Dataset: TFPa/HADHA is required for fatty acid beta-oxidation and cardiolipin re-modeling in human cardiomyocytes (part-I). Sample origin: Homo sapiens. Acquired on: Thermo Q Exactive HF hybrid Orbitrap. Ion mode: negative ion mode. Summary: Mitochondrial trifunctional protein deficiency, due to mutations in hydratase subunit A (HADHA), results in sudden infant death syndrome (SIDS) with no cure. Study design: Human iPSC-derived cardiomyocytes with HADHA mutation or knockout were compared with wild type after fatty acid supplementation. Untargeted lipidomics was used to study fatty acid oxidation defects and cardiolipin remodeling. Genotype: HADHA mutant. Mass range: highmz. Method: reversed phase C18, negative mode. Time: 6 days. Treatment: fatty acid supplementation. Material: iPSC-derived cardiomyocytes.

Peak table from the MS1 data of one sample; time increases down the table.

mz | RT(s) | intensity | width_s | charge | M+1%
1551.984 | 548 | 6.8e4 | 5 | 1 | 95
1538.988 | 548 | 6.7e4 | 6 | 1 | 85
1579.982 | 548 | 5.8e4 | 7 | 1 | 83
1625.984 | 548 | 5.2e4 | 6 | 1 | 86
1619.938 | 548 | 5.0e4 | 6 | 1 | 63
1615.959 | 548 | 5.0e4 | 6 | 1 | 86
1593.912 | 548 | 4.4e4 | 6 | 1 | 54
1633.986 | 548 | 4.0e4 | 6 | 1 | 83
1642.984 | 548 | 3.9e4 | 7 | - | -
1455.231 | 548 | 3.0e4 | 5 | 1 | 49
1454.801 | 548 | 2.9e4 | 5 | - | -
1492.958 | 548 | 2.5e4 | 6 | - | -
1515.990 | 548 | 2.4e4 | 6 | 1 | 70
1661.989 | 548 | 2.3e4 | 6 | - | -
1657.969 | 548 | 2.1e4 | 6 | 1 | 74
1455.189 | 548 | 2.1e4 | 5 | - | -
1613.977 | 548 | 2.0e4 | 2 | - | -
1575.926 | 548 | 2.0e4 | 4 | - | -
1707.997 | 548 | 2.0e4 | 6 | - | -
1602.038 | 548 | 1.9e4 | 3 | - | -
1454.844 | 548 | 1.9e4 | 5 | - | -
1609.974 | 548 | 1.8e4 | 5 | - | -
1664.002 | 548 | 1.7e4 | 4 | - | -
1699.952 | 548 | 1.7e4 | 4 | - | -
1644.982 | 548 | 1.7e4 | 3 | - | -
1631.943 | 548 | 1.6e4 | 1 | - | -
1697.963 | 548 | 1.5e4 | 6 | - | -
1459.031 | 548 | 4.6e4 | 6 | - | -
1537.961 | 548 | 4.3e4 | 6 | - | -
1556.948 | 548 | 2.9e4 | 7 | - | -
1486.384 | 548 | 1.7e4 | 3 | - | -
1662.991 | 548 | 1.6e4 | 6 | - | -
1603.025 | 548 | 1.5e4 | 5 | - | -
1655.969 | 548 | 2.2e4 | 5 | 1 | 94
1621.949 | 549 | 2.4e4 | 7 | - | -
1701.965 | 549 | 1.8e4 | 4 | 1 | 58
1664.971 | 549 | 1.5e4 | 7 | - | -
1618.935 | 549 | 4.1e4 | 7 | - | -
1540.997 | 549 | 3.2e4 | 6 | - | -
1643.982 | 549 | 3.1e4 | 8 | - | -
1563.984 | 549 | 3.1e4 | 8 | - | -
1646.955 | 549 | 2.1e4 | 5 | - | -
1644.957 | 549 | 2.0e4 | 6 | - | -
1493.960 | 549 | 1.7e4 | 7 | - | -
1576.920 | 550 | 1.6e4 | 3 | - | -
1524.995 | 550 | 2.4e4 | 6 | - | -
1645.952 | 550 | 2.3e4 | 8 | - | -
1667.028 | 550 | 2.0e4 | 5 | - | -
1565.004 | 550 | 2.3e4 | 5 | 1 | 81
1324.918 | 550 | 1.6e4 | 7 | 1 | 97
1584.018 | 551 | 6.3e4 | 6 | 1 | 84
1586.991 | 551 | 4.5e4 | 6 | 1 | 92
1570.001 | 551 | 2.1e4 | 5 | 1 | 92
1579.008 | 551 | 1.5e4 | 5 | - | -
1578.006 | 551 | 1.5e4 | 6 | - | -
1666.027 | 552 | 1.7e4 | 1 | - | -
1523.994 | 552 | 2.3e4 | 6 | - | -
1484.026 | 555 | 2.0e4 | 1 | - | -
1462.021 | 555 | 5.1e4 | 9 | - | -
1529.031 | 555 | 4.8e4 | 9 | - | -
1464.027 | 555 | 3.7e4 | 6 | 1 | 54
1442.015 | 555 | 3.6e4 | 6 | 1 | 83
1709.416 | 555 | 3.3e4 | 3 | - | -
1692.427 | 555 | 2.7e4 | 3 | 1 | 127
1222.914 | 555 | 2.3e4 | 5 | - | -
1691.426 | 556 | 1.5e4 | 3 | - | -
1685.395 | 556 | 3.0e4 | 3 | - | -
1682.397 | 556 | 2.0e4 | 4 | - | -
1485.004 | 557 | 1.8e4 | 7 | 1 | 74
1463.024 | 557 | 4.9e4 | 5 | - | -
1528.028 | 557 | 4.9e4 | 9 | - | -
1710.415 | 557 | 3.9e4 | 4 | 1 | 92
1683.396 | 557 | 3.0e4 | 3 | 1 | 102
1509.055 | 557 | 2.3e4 | 8 | 1 | 31
1686.394 | 557 | 1.9e4 | 3 | 1 | 72
1708.414 | 557 | 1.9e4 | 4 | - | -
1468.033 | 557 | 1.6e4 | 7 | 1 | 103
1412.005 | 558 | 1.5e4 | 7 | 1 | 93
1532.063 | 561 | 2.9e4 | 6 | - | -
1438.020 | 561 | 2.8e4 | 6 | 1 | 82
1300.917 | 561 | 2.1e4 | 5 | - | -
1399.966 | 563 | 5.1e4 | 6 | 1 | 91
1507.973 | 563 | 3.6e4 | 5 | 1 | 111
1483.938 | 563 | 3.4e4 | 6 | 1 | 92
1533.066 | 563 | 2.4e4 | 7 | - | -
1485.937 | 564 | 2.7e4 | 6 | 1 | 52
1408.013 | 564 | 3.2e4 | 6 | 1 | 21
1509.966 | 564 | 3.1e4 | 7 | 1 | 136
1493.962 | 565 | 1.6e4 | 6 | - | -
1533.996 | 566 | 2.4e4 | 5 | 1 | 94
1537.975 | 567 | 3.1e4 | 6 | - | -
1499.995 | 567 | 1.6e4 | 7 | 1 | 83
1535.973 | 567 | 3.2e4 | 6 | 1 | 138
1560.019 | 567 | 3.0e4 | 5 | 1 | 91
1538.977 | 567 | 1.6e4 | 6 | - | -
1504.028 | 569 | 5.5e4 | 7 | 1 | 82
1508.063 | 572 | 3.8e4 | 5 | 1 | 80
1782.435 | 572 | 1.8e4 | 3 | 1 | 158
1300.919 | 574 | 4.0e4 | 4 | 1 | 74
1432.030 | 584 | 7.7e4 | 6 | 1 | 86
